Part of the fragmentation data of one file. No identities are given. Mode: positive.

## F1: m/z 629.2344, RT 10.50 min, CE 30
'469.6738': 3
'420.0990': 3
'368.1460': 3
'354.3702': 3
'326.1118': 100
'309.0848': 9
'267.1324': 3
'169.0588': 3
'135.0445': 3
'130.0652': 4

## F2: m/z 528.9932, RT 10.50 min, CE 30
'397.0444': 19
'379.0339': 5
'377.0445': 4
'276.9930': 5
'275.9896': 100
'197.0359': 2
'196.0324': 46

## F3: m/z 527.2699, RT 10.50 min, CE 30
'325.1624': 4
'324.1611': 15
'307.1335': 4
'283.1271': 100
'275.1283': 4
'274.0733': 6
'272.0571': 4
'267.1321': 51
'266.1004': 4
'257.1180': 25

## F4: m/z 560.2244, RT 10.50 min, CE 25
'560.2243': 17
'384.1920': 100
'352.1031': 4
'176.0707': 5

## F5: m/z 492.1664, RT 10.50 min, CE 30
'448.1777': 5
'316.1553': 5
'316.1144': 4
'307.0971': 4
'276.1010': 4
'275.1286': 18
'257.1178': 100
'240.0916': 5
'239.1071': 38
'137.0598': 4

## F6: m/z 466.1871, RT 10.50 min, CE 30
'422.1973': 7
'378.2079': 4
'301.1078': 4
'290.1949': 4
'290.1392': 12
'290.1017': 12
'281.1177': 6
'275.1283': 17
'257.1177': 100
'239.1071': 30

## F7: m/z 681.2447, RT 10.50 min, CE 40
'384.1921': 100
'339.1707': 18
'255.1132': 4
'176.0709': 32
'148.1123': 13

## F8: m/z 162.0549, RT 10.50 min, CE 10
'162.0550': 100
'139.0292': 1

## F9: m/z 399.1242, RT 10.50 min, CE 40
'399.1240': 31
'341.1185': 100
'301.1260': 2
'239.0868': 3
'223.1442': 10
'223.0610': 2

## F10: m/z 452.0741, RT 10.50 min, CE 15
'452.0738': 100
'276.0417': 8

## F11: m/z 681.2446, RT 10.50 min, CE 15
'560.2245': 100
'384.1921': 11
'352.1035': 2
'330.1485': 12
'209.1288': 11

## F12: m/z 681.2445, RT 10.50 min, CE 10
'681.2437': 8
'560.2242': 100
'384.1925': 5
'330.1484': 11
'209.1284': 3

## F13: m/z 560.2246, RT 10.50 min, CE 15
'560.2242': 100
'384.1921': 35
'352.1029': 4
'192.1019': 1
'148.1121': 1

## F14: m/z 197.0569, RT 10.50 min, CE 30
'197.0571': 4
'168.0542': 100
'159.0489': 7
'155.0464': 8
'148.0568': 4
'146.0411': 41
'139.0515': 40
'133.0333': 9
'133.0172': 4
'126.0437': 21

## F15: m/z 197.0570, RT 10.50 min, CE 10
'197.0571': 100
'168.0544': 9
'159.0491': 1
'146.0413': 1

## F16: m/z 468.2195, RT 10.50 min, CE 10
'468.2196': 22
'427.0178': 5
'275.0192': 2
'114.0664': 100

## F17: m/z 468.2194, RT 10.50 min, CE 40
'292.1735': 4
'177.0546': 3
'114.0664': 100

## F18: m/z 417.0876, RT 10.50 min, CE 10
'417.0879': 100
'357.1654': 1
'356.1636': 1
'355.1605': 1

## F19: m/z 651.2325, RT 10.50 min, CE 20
'530.2137': 2
'354.1813': 100
'253.0380': 2
'209.1283': 2
'146.0602': 8

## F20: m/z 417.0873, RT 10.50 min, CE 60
'213.0237': 42
'187.0081': 91
'168.9976': 35
'156.9976': 59
'154.9819': 9
'142.9820': 100
'130.9819': 31
'116.9664': 51
'103.0391': 11
'98.9557': 8

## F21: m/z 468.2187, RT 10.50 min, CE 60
'292.1728': 6
'177.0546': 4
'162.9913': 3
'114.0663': 100

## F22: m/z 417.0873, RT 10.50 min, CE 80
'187.0081': 8
'168.9976': 8
'156.9976': 21
'154.9819': 5
'142.9819': 49
'138.9872': 4
'130.9819': 22
'116.9663': 100
'98.9557': 12
'80.9452': 11

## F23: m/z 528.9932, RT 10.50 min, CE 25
'397.0448': 16
'379.0341': 5
'377.0445': 2
'276.9931': 5
'275.9897': 100
'196.0325': 12

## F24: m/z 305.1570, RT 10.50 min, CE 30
'305.1569': 100
'287.9847': 10
'269.9743': 2
'241.0023': 1
'225.0042': 1
'223.9999': 1
'222.9918': 1
'208.0275': 1
'180.9814': 1
'85.0273': 1

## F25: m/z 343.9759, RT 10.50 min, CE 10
'343.9758': 7
'327.2011': 73
'321.9626': 7
'320.9597': 100
'303.9559': 5
'302.9477': 10
'241.0025': 11
'222.9919': 9
'133.0847': 2

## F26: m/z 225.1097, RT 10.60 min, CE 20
'225.1098': 100
'208.0280': 6
'162.0070': 10
'161.9691': 7
'143.9963': 6
'121.0278': 5
'117.9791': 8
'86.0957': 2
'85.0276': 22
'84.9589': 3

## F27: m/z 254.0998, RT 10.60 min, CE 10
'254.1002': 100
'236.0918': 5
'230.9093': 3
'218.0813': 4
'208.0136': 6
'206.0814': 5
'188.0706': 4
'178.2267': 4
'141.0156': 3
'85.0282': 2

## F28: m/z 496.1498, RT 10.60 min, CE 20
'496.1500': 10
'409.1181': 100

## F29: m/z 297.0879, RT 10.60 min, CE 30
'297.0885': 89
'200.0350': 100
'151.0749': 9
'140.1065': 9
'136.0614': 16
'121.0281': 24
'103.0387': 13
'95.0850': 9
'89.0592': 10
'87.0435': 9

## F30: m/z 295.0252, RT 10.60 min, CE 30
'277.0768': 6
'223.0044': 5
'215.0683': 100
'198.0087': 4
'195.9929': 3
'195.0098': 9
'176.9984': 3
'146.0608': 2
'130.0501': 3
'86.0966': 3

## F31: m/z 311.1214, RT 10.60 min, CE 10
'311.1214': 100
'305.9957': 1
'287.9849': 11
'271.0387': 3
'269.9741': 2
'266.0335': 1
'251.0592': 1
'248.0231': 4
'180.0266': 3
'154.0837': 2

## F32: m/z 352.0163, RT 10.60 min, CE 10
'347.0107': 49
'329.3230': 6
'328.9998': 100
'310.9892': 9
'271.0596': 9
'252.0275': 5
'178.2279': 5
'176.0682': 13
'159.1013': 7
'141.0906': 6

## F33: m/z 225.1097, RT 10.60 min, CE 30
'225.1101': 35
'208.0280': 27
'162.0070': 17
'121.0278': 24
'117.9791': 70
'116.9713': 18
'113.9630': 23
'95.0848': 13
'85.0276': 100
'84.9589': 70

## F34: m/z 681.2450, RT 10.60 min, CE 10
'681.2421': 11
'567.8763': 2
'560.2245': 100
'471.5428': 2
'384.1919': 7
'330.1487': 15
'291.0073': 3
'286.8939': 3
'209.1287': 3
'121.9813': 3

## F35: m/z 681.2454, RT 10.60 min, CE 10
'681.2453': 14
'579.0018': 3
'560.2250': 100
'384.8137': 3
'355.9234': 3
'342.1483': 4
'330.1489': 12
'209.1293': 4
'178.2260': 8
'62.0288': 3

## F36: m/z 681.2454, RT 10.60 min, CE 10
'681.2437': 10
'560.2246': 100
'560.1744': 5
'505.1159': 4
'454.4437': 4
'384.1935': 6
'330.1490': 10
'321.0411': 4
'178.2147': 4
'106.8511': 4

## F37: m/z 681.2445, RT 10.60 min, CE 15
'560.2247': 100
'505.1838': 2
'392.2514': 2
'384.1928': 10
'330.1489': 14
'209.1286': 11
'178.2287': 4

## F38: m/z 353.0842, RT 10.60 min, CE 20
'353.0837': 27
'309.1458': 4
'307.0783': 5
'241.0316': 7
'232.0639': 35
'204.0687': 7
'199.0215': 9
'177.0524': 100
'114.0662': 4
'74.0059': 4

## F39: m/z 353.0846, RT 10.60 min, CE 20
'353.0844': 32
'329.3241': 9
'307.0789': 8
'268.0258': 8
'241.0316': 10
'232.0642': 44
'204.0694': 9
'199.0222': 7
'177.0526': 100
'91.0576': 6

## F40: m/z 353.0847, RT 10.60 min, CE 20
'353.0846': 29
'330.0635': 10
'307.0793': 10
'269.0218': 6
'268.0254': 8
'241.0319': 12
'232.0642': 38
'204.0694': 12
'199.0220': 10
'177.0527': 100

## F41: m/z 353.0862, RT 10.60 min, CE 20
'353.0845': 37
'330.0630': 9
'309.1456': 8
'307.0789': 9
'269.9916': 10
'268.0261': 9
'241.0317': 13
'232.0643': 44
'204.0692': 9
'177.0527': 100

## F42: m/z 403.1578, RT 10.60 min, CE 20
'403.1575': 21
'361.0516': 9
'343.0402': 7
'317.0604': 5
'315.0453': 3
'227.1252': 100
'209.1169': 4
'191.1064': 5
'178.2273': 5
'72.0806': 2

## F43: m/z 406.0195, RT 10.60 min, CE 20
'406.0217': 26
'388.0108': 14
'360.0161': 17
'303.9904': 13
'302.0111': 100
'272.0010': 9
'248.0004': 30
'232.0057': 13
'230.1174': 11
'204.0113': 12

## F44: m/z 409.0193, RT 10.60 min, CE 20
'409.0230': 7
'363.0150': 13
'345.0295': 16
'327.0185': 12
'305.0099': 100
'275.0605': 8
'235.0046': 11
'233.0800': 7
'207.0085': 7
'178.2245': 10

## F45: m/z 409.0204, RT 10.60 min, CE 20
'363.0137': 10
'345.0296': 10
'305.0095': 100
'293.0091': 8
'257.0244': 7
'250.9989': 13
'235.0039': 9
'233.0802': 9
'207.0087': 7
'178.2263': 7

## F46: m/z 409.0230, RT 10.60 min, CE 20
'363.0152': 12
'306.9885': 6
'305.0094': 100
'289.0143': 6
'261.0194': 6
'257.0243': 5
'250.9985': 6
'235.0039': 8
'233.0806': 15
'207.0075': 10

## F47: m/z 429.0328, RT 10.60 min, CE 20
'372.0392': 38
'354.0287': 34
'341.0165': 28
'325.0219': 38
'313.0218': 43
'309.0403': 17
'271.0111': 100
'254.0085': 86
'253.0008': 25
'252.0182': 38

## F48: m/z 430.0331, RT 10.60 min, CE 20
'373.0614': 16
'372.0267': 17
'342.0144': 24
'326.0208': 22
'314.0200': 100
'272.0106': 23
'270.0290': 18
'255.0062': 35
'254.0593': 42
'252.0182': 38

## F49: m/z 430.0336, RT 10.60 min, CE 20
'373.0617': 19
'372.0242': 17
'354.0137': 16
'342.0157': 14
'326.0194': 24
'314.0196': 100
'272.0105': 17
'270.0288': 16
'255.0061': 30
'252.0180': 31

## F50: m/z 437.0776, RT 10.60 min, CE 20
'396.0228': 16
'395.0651': 13
'377.0549': 52
'349.0598': 96
'321.0648': 49
'280.0114': 57
'279.0542': 100
'261.1100': 16
'261.0734': 17
'261.0434': 17

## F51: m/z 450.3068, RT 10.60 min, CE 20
'450.3055': 100
'378.4213': 3
'340.8100': 3
'300.1869': 3
'274.1801': 3
'274.0797': 4
'206.2294': 3
'178.8167': 3
'173.1283': 4
'140.9092': 3

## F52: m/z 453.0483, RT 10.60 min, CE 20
'453.0477': 6
'393.0270': 10
'377.0322': 9
'365.0322': 31
'351.0172': 16
'349.0361': 19
'337.0373': 100
'295.0267': 40
'277.0688': 18
'178.2251': 8

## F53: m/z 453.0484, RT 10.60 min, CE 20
'377.0322': 15
'365.0323': 37
'351.0162': 9
'349.0374': 23
'337.0372': 100
'295.0267': 45
'277.1057': 20
'277.0687': 51
'276.1256': 10
'178.2284': 9

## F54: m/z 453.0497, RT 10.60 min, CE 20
'453.0489': 8
'393.0269': 6
'377.0335': 15
'365.0326': 33
'351.0169': 16
'349.0380': 17
'337.0374': 100
'295.0269': 40
'277.0690': 9
'178.2284': 10

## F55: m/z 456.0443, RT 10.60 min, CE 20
'456.0491': 10
'410.0410': 7
'380.0305': 17
'368.0302': 30
'352.0364': 23
'340.0355': 100
'316.0359': 7
'302.1500': 9
'298.0245': 21
'236.0242': 7

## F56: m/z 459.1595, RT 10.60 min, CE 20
'385.8477': 2
'343.0839': 3
'322.3320': 3
'301.0960': 4
'283.0612': 2
'229.9766': 2
'223.0966': 100
'143.1117': 2
'89.0599': 3
'61.0396': 8

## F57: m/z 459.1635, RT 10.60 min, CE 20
'223.0969': 100
'205.0863': 4
'61.0399': 9

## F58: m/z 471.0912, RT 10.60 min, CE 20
'430.0312': 92
'411.0612': 27
'351.0388': 68
'326.0205': 19
'323.0439': 16
'314.0197': 100
'313.0744': 32
'295.0605': 100
'295.0467': 40
'253.0386': 27

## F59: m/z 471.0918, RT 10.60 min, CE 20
'430.0307': 80
'411.0607': 33
'351.0387': 74
'314.0196': 70
'313.0743': 25
'295.1519': 16
'295.0604': 100
'295.0466': 41
'271.0489': 16
'253.0380': 27

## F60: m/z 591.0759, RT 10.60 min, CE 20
'415.0440': 35
'396.0226': 100
'368.0275': 9
'316.0119': 9
'310.0224': 11
'308.0066': 23
'305.9904': 7
'292.0114': 15
'280.0116': 50
'269.9910': 6

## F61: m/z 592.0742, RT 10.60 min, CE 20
'416.0417': 100
'415.0295': 12
'397.0211': 85
'396.0224': 21
'372.0518': 16
'311.0198': 13
'309.0050': 13
'293.0097': 11
'281.0095': 66
'280.0119': 13

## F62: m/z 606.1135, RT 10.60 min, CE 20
'430.1460': 6
'430.0810': 100
'411.0600': 8
'410.0392': 6
'373.0599': 5
'351.0386': 9
'350.0190': 6
'295.0489': 12
'294.0285': 7
'252.0174': 7

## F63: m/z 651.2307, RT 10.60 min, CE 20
'354.1813': 100
'178.2270': 3
'146.0602': 10

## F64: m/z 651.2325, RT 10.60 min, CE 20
'527.9206': 2
'457.1888': 2
'354.1814': 100
'211.1435': 2
'209.1283': 4
'146.0601': 10

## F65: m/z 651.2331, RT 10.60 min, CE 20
'608.4446': 2
'560.5955': 2
'493.7281': 2
'429.0891': 2
'354.1814': 100
'316.8479': 2
'234.7503': 2
'146.0602': 9

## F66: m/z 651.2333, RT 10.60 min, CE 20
'354.1815': 100
'146.0602': 8

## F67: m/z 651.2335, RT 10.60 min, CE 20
'581.3746': 2
'359.2025': 2
'354.1812': 100
'253.0373': 2
'252.0398': 2
'209.1281': 4
'146.0598': 5

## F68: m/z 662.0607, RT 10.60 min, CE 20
'662.0641': 8
'587.0288': 3
'542.0409': 7
'486.0043': 3
'485.0187': 30
'467.0882': 3
'467.0084': 100
'436.8989': 2
'268.2984': 2
'67.9946': 2

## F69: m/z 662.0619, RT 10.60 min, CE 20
'662.0620': 30
'641.8451': 6
'608.5751': 5
'542.0410': 11
'485.0181': 30
'467.0084': 100
'465.9592': 5
'465.1387': 5
'292.7682': 6
'251.2651': 5

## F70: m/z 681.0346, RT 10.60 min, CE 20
'522.0012': 4
'504.9695': 8
'503.9904': 50
'502.9910': 5
'485.9795': 100
'485.4805': 4
'484.9801': 5
'460.0003': 3
'383.9680': 7
'365.9584': 4

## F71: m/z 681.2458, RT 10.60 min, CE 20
'668.2993': 6
'560.2254': 100
'548.3262': 6
'462.4268': 6
'384.1926': 46
'352.1047': 10
'260.9931': 5
'209.1290': 19
'178.2267': 18
'89.9545': 5

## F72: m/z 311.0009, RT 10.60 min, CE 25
'311.0015': 2
'305.9955': 12
'288.9882': 6
'287.9850': 100
'269.9744': 22
'269.0110': 3
'248.0231': 5
'226.0386': 2
'224.0129': 3
'208.0281': 8

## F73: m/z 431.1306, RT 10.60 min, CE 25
'371.0240': 16
'351.2031': 23
'347.0122': 8
'329.0008': 15
'255.0657': 16
'207.0658': 9
'195.0657': 42
'177.0551': 100
'98.9843': 12
'61.0399': 24

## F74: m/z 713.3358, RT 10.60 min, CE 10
'713.3348': 44
'476.0941': 6
'470.2251': 12
'422.2028': 15
'362.0842': 10
'325.1511': 25
'301.1593': 7
'300.1551': 100
'232.7475': 6
'203.1025': 7

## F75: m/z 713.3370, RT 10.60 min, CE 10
'713.3367': 31
'567.2776': 7
'563.7581': 6
'470.2257': 8
'422.2030': 13
'325.1505': 26
'301.1591': 12
'300.1555': 100
'203.1025': 11
'70.0651': 8

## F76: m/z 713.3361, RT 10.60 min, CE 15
'713.3385': 10
'567.2766': 10
'563.7632': 10
'470.2235': 11
'422.2031': 11
'357.1787': 8
'325.1519': 20
'301.1592': 9
'300.1553': 100
'70.0653': 11

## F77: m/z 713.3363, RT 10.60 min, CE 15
'541.8939': 7
'470.2250': 20
'422.2030': 15
'401.2631': 7
'325.1506': 15
'301.1601': 7
'300.1555': 100
'203.1024': 12
'178.2276': 13
'70.0651': 16

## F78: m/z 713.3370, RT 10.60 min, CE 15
'612.2898': 7
'592.2710': 9
'567.2747': 6
'563.7615': 12
'470.2258': 12
'422.2030': 13
'325.1507': 19
'301.1581': 6
'300.1551': 100
'70.0650': 17

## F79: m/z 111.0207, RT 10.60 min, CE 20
'100.0115': 10
'98.9617': 2
'97.0099': 19
'95.0125': 5
'88.0046': 100
'78.9993': 5
'77.0131': 4
'68.0078': 3

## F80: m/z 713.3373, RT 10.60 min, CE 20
'567.2779': 5
'563.7618': 7
'470.2234': 12
'422.2032': 12
'325.1500': 15
'301.1584': 9
'300.1554': 100
'268.1295': 9
'203.1033': 12
'70.0653': 38

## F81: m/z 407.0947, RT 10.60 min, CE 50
'248.0227': 26
'222.0434': 19
'191.0587': 19
'165.0179': 60
'144.9805': 29
'133.0168': 20
'121.0644': 100
'84.9592': 24
'70.0647': 24
'56.9643': 41

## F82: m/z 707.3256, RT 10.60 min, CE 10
'707.3262': 51
'703.3243': 12
'492.7546': 17
'492.2542': 44
'491.7523': 92
'432.1933': 12
'431.1900': 51
'357.6839': 25
'357.1831': 100
'190.0827': 56

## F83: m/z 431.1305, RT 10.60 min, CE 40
'329.0013': 9
'267.0541': 7
'255.2062': 5
'255.0660': 4
'249.0435': 17
'207.0654': 12
'195.0658': 4
'177.0550': 100
'171.0770': 4
'61.0399': 24

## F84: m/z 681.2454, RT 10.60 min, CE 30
'560.2245': 9
'505.0491': 3
'384.1925': 100
'370.9980': 2
'352.1032': 6
'339.1698': 3
'209.1288': 5
'192.1024': 2
'176.0707': 6
'148.1125': 8

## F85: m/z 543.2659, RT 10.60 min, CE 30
'371.1860': 4
'340.1552': 6
'292.2843': 3
'284.0711': 2
'283.1270': 100
'273.1128': 8
'266.1001': 5
'257.1178': 6
'255.1020': 22
'123.0529': 4

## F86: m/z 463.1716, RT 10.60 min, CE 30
'383.6603': 2
'287.1412': 7
'287.0897': 5
'269.1294': 5
'267.0589': 2
'252.0883': 2
'227.0222': 2
'182.0966': 100
'167.0736': 2
'124.9432': 2

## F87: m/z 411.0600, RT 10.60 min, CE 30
'323.0438': 3
'313.0592': 2
'295.0488': 6
'294.0647': 5
'276.0539': 3
'272.0520': 7
'271.0486': 100
'253.0380': 21
'235.0592': 2
'218.0808': 4

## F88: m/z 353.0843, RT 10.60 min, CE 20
'353.0842': 34
'309.1448': 6
'307.0783': 9
'241.0314': 16
'232.0640': 56
'204.0692': 11
'199.0215': 9
'177.0525': 100
'153.9991': 6
'120.0114': 6

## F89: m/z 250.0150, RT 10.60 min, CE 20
'245.0099': 10
'226.9991': 50
'222.0200': 6
'221.9852': 13
'211.0041': 9
'199.0041': 50
'194.9743': 9
'192.9934': 12
'180.9935': 100
'171.9932': 12

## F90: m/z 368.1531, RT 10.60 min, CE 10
'368.1529': 100
'334.0922': 1
'193.0497': 1
'182.1178': 1

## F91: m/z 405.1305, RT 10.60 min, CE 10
'405.1300': 100
'229.0840': 1
'229.0493': 1

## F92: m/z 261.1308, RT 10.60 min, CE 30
'261.1309': 100
'237.9084': 1
'216.1129': 1
'178.9865': 1
'175.9076': 1
'172.0424': 9
'120.0803': 1
'101.0414': 2
'85.0278': 1
'69.0693': 1

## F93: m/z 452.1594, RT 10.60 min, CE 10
'452.1586': 100
'435.1332': 1
'276.1266': 34
'259.1003': 6

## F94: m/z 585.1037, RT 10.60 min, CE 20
'451.0818': 100
'409.0711': 82
'408.0606': 23
'405.0761': 12
'390.0502': 40
'332.0445': 15
'330.0288': 46
'308.0081': 12
'294.0289': 21
'252.0186': 13

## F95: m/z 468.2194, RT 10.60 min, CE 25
'114.0665': 100

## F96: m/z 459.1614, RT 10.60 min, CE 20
'223.0967': 100
'205.0861': 3
'163.0755': 2
'61.0398': 11

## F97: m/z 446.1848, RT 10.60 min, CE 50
'196.0791': 100
'179.0526': 2
'149.0836': 9
'131.0492': 3
'110.0714': 2
'85.0285': 2

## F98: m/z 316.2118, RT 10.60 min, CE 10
'316.2118': 100
'306.0285': 5
'293.8981': 1
'292.9975': 1
'288.0178': 5
'275.9921': 8
'274.9873': 20
'258.0295': 1
'246.0071': 1
'236.0228': 1

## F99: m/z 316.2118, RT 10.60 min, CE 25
'316.2117': 100
'275.9916': 9
'274.9871': 17
'257.1381': 14
'236.0227': 14
'196.0340': 18
'113.0955': 78
'95.0849': 37
'85.0277': 14
'60.0801': 12

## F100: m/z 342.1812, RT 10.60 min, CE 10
'342.1812': 100

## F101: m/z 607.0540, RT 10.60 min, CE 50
'305.9949': 14
'288.0159': 16
'287.9842': 75
'278.0328': 14
'254.0328': 17
'246.0065': 31
'236.0222': 100
'226.0377': 15
'218.0115': 49
'208.0272': 38

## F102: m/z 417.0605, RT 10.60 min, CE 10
'417.0606': 7
'412.0550': 37
'395.0485': 12
'394.0460': 100
'377.0165': 7
'376.0347': 24
'376.0135': 38
'334.0231': 27
'316.0125': 14
'288.0175': 5

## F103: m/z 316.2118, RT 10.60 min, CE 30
'316.2118': 45
'274.9873': 17
'236.0228': 22
'233.9847': 24
'196.0342': 20
'144.9804': 12
'113.0956': 100
'95.0850': 81
'85.0279': 23
'60.0803': 16

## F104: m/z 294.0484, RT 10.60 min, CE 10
'294.0486': 100
'271.0496': 7
'268.0775': 1
'265.9266': 1
'253.0865': 1
'253.0388': 4
'248.0811': 1
'247.0530': 2
'230.0708': 1
'178.2274': 2

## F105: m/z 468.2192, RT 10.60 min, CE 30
'292.1737': 2
'177.0548': 2
'114.0664': 100

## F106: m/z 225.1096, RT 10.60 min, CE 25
'225.1098': 100
'208.0279': 19
'162.0069': 23
'161.9690': 13
'143.9963': 17
'121.0278': 17
'117.9791': 48
'113.9630': 13
'85.0276': 67
'84.9589': 33

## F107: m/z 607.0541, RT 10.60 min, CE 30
'431.0213': 44
'351.0643': 28
'334.0224': 47
'316.0118': 29
'306.0272': 34
'305.9953': 23
'288.0156': 26
'287.9839': 100
'278.0326': 12
'269.9733': 16

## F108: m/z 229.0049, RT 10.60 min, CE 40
'205.9900': 5
'201.9856': 4
'178.9791': 5
'168.9725': 5
'158.9881': 100
'140.9775': 6
'130.0652': 5
'116.9663': 7
'115.9823': 12
'86.0966': 4

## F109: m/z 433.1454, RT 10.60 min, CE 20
'275.0207': 4
'271.0785': 4
'179.0700': 22
'137.0594': 15
'61.0394': 100

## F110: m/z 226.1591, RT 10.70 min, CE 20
'226.1593': 100
'203.0345': 1
'180.1749': 2
'163.1483': 1
'161.9698': 2
'144.1384': 1
'143.9591': 1
'117.9799': 2

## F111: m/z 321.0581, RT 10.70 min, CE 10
'321.0582': 100
'299.0798': 6
'298.0221': 5
'281.0711': 5
'279.9303': 3
'236.0215': 2
'200.0242': 3
'199.0209': 73
'181.0102': 5
'145.0255': 9

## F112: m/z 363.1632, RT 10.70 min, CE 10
'363.1631': 100
'360.9822': 1
'306.3101': 1
'297.3620': 1
'225.0332': 1
'205.7899': 1
'200.2004': 1
'186.0285': 1
'153.8869': 1
'88.9916': 1

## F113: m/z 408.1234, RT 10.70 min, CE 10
'408.1267': 62
'367.0122': 34
'349.0854': 8
'249.0884': 10
'232.0975': 8
'215.0920': 8
'192.0658': 59
'189.0695': 11
'178.2266': 10
'164.0710': 100

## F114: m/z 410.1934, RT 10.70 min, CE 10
'410.1933': 94
'392.1816': 6
'387.0251': 18
'370.0110': 25
'369.0121': 100
'351.0393': 5
'275.0191': 14
'229.1188': 76
'201.1239': 42
'182.0814': 27

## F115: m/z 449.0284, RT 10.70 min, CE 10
'449.0282': 100
'431.0171': 3
'405.0384': 4
'403.0229': 6
'271.9857': 78
'270.9898': 4
'269.9904': 4
'253.9752': 20
'252.9777': 3
'196.0606': 3

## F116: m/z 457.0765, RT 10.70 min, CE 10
'457.0760': 20
'417.0119': 10
'416.0187': 7
'415.0544': 7
'415.0173': 12
'397.0486': 7
'293.0290': 18
'275.0185': 100
'233.0080': 7
'214.9973': 6

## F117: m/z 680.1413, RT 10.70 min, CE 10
'503.0972': 4
'502.9907': 2
'485.0873': 100
'484.9786': 2
'429.0612': 15
'415.0721': 4
'178.2254': 2

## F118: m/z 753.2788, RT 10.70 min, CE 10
'695.1437': 2
'399.1246': 100
'377.1423': 31

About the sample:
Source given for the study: Homo sapiens
Study: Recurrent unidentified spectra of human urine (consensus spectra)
